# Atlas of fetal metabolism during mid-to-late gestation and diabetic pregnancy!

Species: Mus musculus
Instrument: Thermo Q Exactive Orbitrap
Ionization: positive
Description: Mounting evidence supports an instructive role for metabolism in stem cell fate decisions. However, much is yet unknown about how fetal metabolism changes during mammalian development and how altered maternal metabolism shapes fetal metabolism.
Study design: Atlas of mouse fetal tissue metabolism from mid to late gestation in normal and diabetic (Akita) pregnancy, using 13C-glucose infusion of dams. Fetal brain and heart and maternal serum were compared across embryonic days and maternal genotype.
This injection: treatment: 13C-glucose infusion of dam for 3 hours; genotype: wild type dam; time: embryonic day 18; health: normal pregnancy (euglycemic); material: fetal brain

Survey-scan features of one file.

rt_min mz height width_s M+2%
7.97 149.016 9.0e4 27 -
7.97 150.018 7.7e4 27 -
7.97 113.000 5.9e4 21 -
7.97 86.052 5.6e4 42 -
7.97 71.073 4.6e4 24 -
7.97 128.071 4.5e4 24 -
7.97 107.078 4.0e4 18 -
8.02 156.042 1.9e5 21 -
8.02 84.045 1.8e5 21 -
8.02 86.096 1.3e5 18 -
8.02 339.142 9.9e4 27 -
8.02 91.784 4.8e4 12 -
8.07 367.326 1.8e5 18 -
8.07 136.051 1.1e5 15 -
8.07 353.108 1.1e5 15 -
8.07 103.059 8.9e4 21 -
8.07 80.973 5.7e4 15 -
8.07 425.043 5.6e4 27 -
8.07 212.131 5.4e4 21 -
8.07 150.061 5.1e4 21 -
8.12 331.069 1.6e5 18 -
8.12 148.067 1.5e5 15 -
8.12 246.079 1.4e5 36 -
8.12 582.210 1.2e5 12 -
8.12 263.054 1.2e5 40 -
8.12 389.120 1.2e5 24 -
8.12 168.043 7.7e4 21 -
8.12 384.114 7.3e4 15 -
8.12 150.019 5.7e4 27 -
8.12 154.044 4.3e4 92 -
8.17 359.121 1.5e5 21 -
8.17 104.061 1.4e5 27 -
8.17 421.110 1.0e5 21 -
8.17 336.139 1.0e5 24 -
8.17 274.068 8.3e4 15 -
8.17 164.091 7.1e4 27 -
8.17 113.071 6.8e4 18 -
8.17 176.166 6.6e4 18 -
8.17 230.140 6.6e4 161 -
8.17 118.047 6.3e4 15 -
8.17 118.028 5.4e4 18 -
8.17 176.024 4.7e4 15 -
8.22 222.029 1.2e5 27 -
8.22 329.148 1.0e5 18 -
8.22 198.084 9.7e4 15 -
8.22 513.138 8.6e4 33 -
8.22 177.052 8.3e4 15 -
8.22 134.027 7.4e4 18 -
8.22 345.105 6.8e4 12 -
8.22 134.087 6.4e4 12 -
8.22 251.087 6.0e4 12 -
8.22 177.100 5.9e4 15 -
8.22 134.063 5.2e4 12 -
8.22 101.035 3.9e4 18 -
8.27 116.034 1.7e5 21 -
8.27 137.055 1.6e5 15 -
8.27 359.147 9.3e4 31 -
8.27 144.065 8.1e4 25 -
8.27 428.178 6.9e4 15 -
8.27 118.027 4.9e4 21 -
8.27 119.058 4.1e4 21 -
8.27 156.055 2.8e4 50 -
8.32 279.118 1.8e5 25 -
8.32 176.117 1.5e5 24 -
8.32 378.068 1.4e5 16 -
8.32 176.080 1.2e5 25 -
8.32 302.063 1.0e5 16 -
8.32 264.047 9.3e4 46 -
8.32 214.011 9.2e4 15 -
8.32 238.092 7.1e4 19 -
8.32 320.073 6.8e4 16 -
8.32 134.085 6.7e4 18 -
8.32 275.052 6.1e4 16 -
8.32 271.103 5.8e4 16 -
8.32 365.105 5.6e4 16 -
8.32 306.075 2.9e4 19 -
8.38 282.118 1.6e5 19 -
8.38 190.047 1.6e5 16 -
8.38 195.003 1.6e5 16 -
8.38 356.086 1.4e5 19 -
8.38 176.031 1.2e5 13 -
8.38 360.150 1.1e5 40 -
8.38 306.058 1.1e5 12 -
8.38 88.113 9.1e4 19 -
8.38 511.095 7.4e4 12 -
8.38 187.019 7.2e4 22 -
8.38 221.113 5.3e4 25 -
8.38 207.097 4.0e4 22 -
8.38 560.078 4.0e4 16 -
8.38 156.098 3.1e4 22 -
8.38 308.065 2.9e4 16 -
8.43 310.112 9.6e4 19 -
8.43 431.072 9.0e4 16 -
8.43 340.027 6.6e4 25 -
8.43 212.064 5.9e4 25 -
8.43 157.074 3.5e4 53 -
8.43 112.051 3.4e4 22 -
8.43 186.160 3.1e4 16 -
8.43 178.071 3.1e4 19 -
8.43 174.087 2.1e4 47 -
